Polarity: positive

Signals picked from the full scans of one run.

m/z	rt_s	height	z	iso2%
186.960	375	3.5e1	-	-
241.896	376	1.1e1	-	-
201.011	377	2.0e1	-	-
171.990	377	9.8e0	-	-
161.137	377	1.8e1	-	-
130.970	379	4.5e1	-	-
155.005	379	3.7e1	-	-
112.962	379	9.1e0	-	-
145.931	380	9.2e0	-	-
179.150	381	2.3e1	-	-
457.112	381	1.7e1	-	-
158.009	381	1.9e1	-	-
669.182	381	1.9e1	-	-
143.045	381	7.1e0	-	-
130.016	382	1.3e1	-	-
111.523	382	9.1e0	-	-
128.953	382	4.7e1	-	-
115.966	382	1.6e1	-	-
177.057	383	2.1e1	-	-
112.966	383	9.1e0	-	-
824.301	383	2.7e1	-	-
832.157	384	1.7e1	-	-
810.299	384	1.0e1	-	-
418.586	384	6.2e0	-	-
778.239	384	2.8e1	-	-
255.211	385	1.8e1	-	-
807.215	385	9.1e0	-	-
547.287	385	2.0e1	-	-
418.084	385	9.1e0	-	-
158.006	386	1.8e1	-	-
102.094	386	2.1e1	-	-
145.928	388	8.1e0	-	-
182.984	388	2.1e1	-	-
139.990	388	1.4e1	-	-
159.965	388	1.0e1	-	-
115.963	389	1.5e1	-	-
102.090	389	1.6e1	-	-
100.007	389	5.1e0	-	-
115.969	390	1.6e1	-	-
186.961	390	4.0e1	-	-
405.125	390	7.1e0	-	-
156.962	391	5.8e0	-	-
112.017	391	3.3e1	-	-
201.013	391	2.2e1	-	-
139.966	391	1.2e1	-	-
149.955	392	6.1e0	-	-
111.516	392	8.1e0	-	-
169.984	393	1.2e1	-	-
241.893	393	1.1e1	-	-
303.898	393	9.1e0	-	-
111.986	394	1.7e1	-	-
102.013	394	8.1e0	-	-
690.318	394	6.1e0	-	-
156.968	395	9.1e0	-	-
258.891	395	1.1e1	-	-
143.971	395	9.1e0	-	-
112.518	396	6.1e0	-	-
112.021	396	2.9e1	-	-
142.964	396	1.0e1	-	-
549.309	397	1.3e1	-	-
185.993	397	1.3e1	-	-
100.014	397	6.1e0	-	-
550.315	397	8.1e0	-	-
113.014	397	7.1e0	-	-
110.522	397	7.1e0	-	-
241.885	398	1.6e1	-	-
143.963	398	1.3e1	-	-
169.978	398	1.3e1	-	-
102.018	400	1.0e1	-	-
187.967	400	5.1e0	-	-
102.095	401	2.3e1	-	-
139.961	402	7.1e0	-	-
110.019	402	2.5e1	-	-
137.970	403	6.1e0	-	-
155.000	404	3.9e1	-	-
145.930	404	1.4e1	-	-
101.007	404	5.1e0	-	-
158.003	404	1.9e1	-	-
112.961	404	1.2e1	-	-
317.239	404	6.7e0	-	-
111.980	405	1.9e1	-	-
142.969	405	1.2e1	-	-
186.960	406	3.5e1	-	-
145.936	406	1.0e1	-	-
113.016	406	8.1e0	-	-
159.971	407	1.8e1	-	-
102.093	408	2.2e1	-	-
285.179	409	1.5e1	-	-
100.015	409	8.1e0	-	-
155.996	409	6.1e0	-	-
155.005	411	3.6e1	-	-
113.015	411	8.1e0	-	-
236.941	413	7.1e0	-	-
185.992	414	1.5e1	-	-
112.018	414	3.6e1	-	-
155.000	415	3.7e1	-	-
131.966	415	6.1e0	-	-
285.174	415	6.1e0	-	-
158.005	416	2.1e1	-	-
159.970	416	1.4e1	-	-
145.948	416	1.1e1	-	-
258.894	416	9.1e0	-	-
111.521	416	9.1e0	-	-
182.989	417	2.2e1	-	-
600.308	417	1.3e1	-	-
142.964	417	1.1e1	-	-
149.954	417	8.1e0	-	-
110.022	418	2.0e1	-	-
112.960	418	1.2e1	-	-
112.524	419	7.7e0	-	-
114.972	420	1.1e1	-	-
100.510	421	2.2e1	-	-
156.974	421	9.1e0	-	-
140.960	421	6.1e0	-	-
169.981	422	1.5e1	-	-
200.001	422	5.4e0	-	-
332.089	422	4.6e1	-	-
112.015	422	3.0e1	-	-
139.962	422	8.1e0	-	-
165.980	422	6.1e0	-	-
112.020	423	3.0e1	-	-
143.961	423	1.5e1	-	-
145.936	423	1.3e1	-	-
430.012	423	7.1e0	-	-
186.958	424	3.3e1	-	-
102.093	424	2.4e1	-	-
111.986	424	2.1e1	-	-
241.891	424	1.4e1	-	-
330.077	424	9.1e0	-	-
117.962	424	8.2e0	-	-
155.978	425	7.1e0	-	-
149.953	425	6.1e0	-	-
110.019	426	2.5e1	-	-
182.986	426	2.1e1	-	-
114.965	426	7.1e0	-	-
111.983	427	2.5e1	-	-
712.211	427	9.6e0	-	-
352.230	427	2.7e1	-	-
177.130	428	2.0e1	-	-
679.437	428	9.0e0	-	-
528.167	428	3.4e1	-	-
235.170	428	2.0e1	-	-
163.041	428	1.4e1	-	-
557.175	429	2.2e1	-	-
159.117	429	1.7e1	-	-
139.990	429	1.2e1	-	-
135.126	429	1.1e1	-	-
424.165	430	1.1e1	-	-
156.973	430	9.1e0	-	-
307.089	430	2.8e1	-	-
713.375	432	2.3e1	-	-
712.376	432	2.1e1	-	-
676.235	432	7.1e0	-	-
374.296	432	2.9e1	-	-
257.185	432	1.2e1	-	-
142.969	432	1.1e1	-	-
145.931	434	1.2e1	-	-
114.973	434	1.3e1	-	-
117.968	434	1.0e1	-	-
675.245	435	8.1e0	-	-
213.905	435	6.1e0	-	-
186.961	436	3.7e1	-	-
111.522	436	1.2e1	-	-
126.962	436	5.1e0	-	-
158.002	436	2.1e1	-	-
137.988	436	6.8e0	-	-
114.080	436	5.6e0	-	-
159.969	437	1.5e1	-	-
111.518	437	1.3e1	-	-
201.010	438	2.4e1	-	-
128.951	439	3.8e1	-	-
140.998	439	9.1e0	-	-
130.012	439	9.1e0	-	-
112.521	439	1.0e1	-	-
182.984	440	2.4e1	-	-
171.997	440	1.0e1	-	-
528.152	440	2.2e1	-	-
117.961	441	1.2e1	-	-
155.002	441	3.8e1	-	-
102.090	441	2.7e1	-	-
102.012	441	7.1e0	-	-
112.960	442	1.5e1	-	-
111.982	442	1.8e1	-	-
171.992	442	1.3e1	-	-
165.981	443	7.3e0	-	-
182.981	443	2.2e1	-	-
113.015	444	7.1e0	-	-
128.952	444	4.7e1	-	-
186.964	444	4.2e1	-	-
115.966	444	2.4e1	-	-
201.013	445	2.7e1	-	-
159.974	445	1.7e1	-	-
258.888	445	6.9e0	-	-
145.939	445	1.1e1	-	-
143.967	446	1.5e1	-	-
184.984	446	1.1e1	-	-
226.184	447	6.1e0	-	-
139.964	448	9.5e0	-	-
169.982	449	1.1e1	-	-
182.993	449	2.2e1	-	-
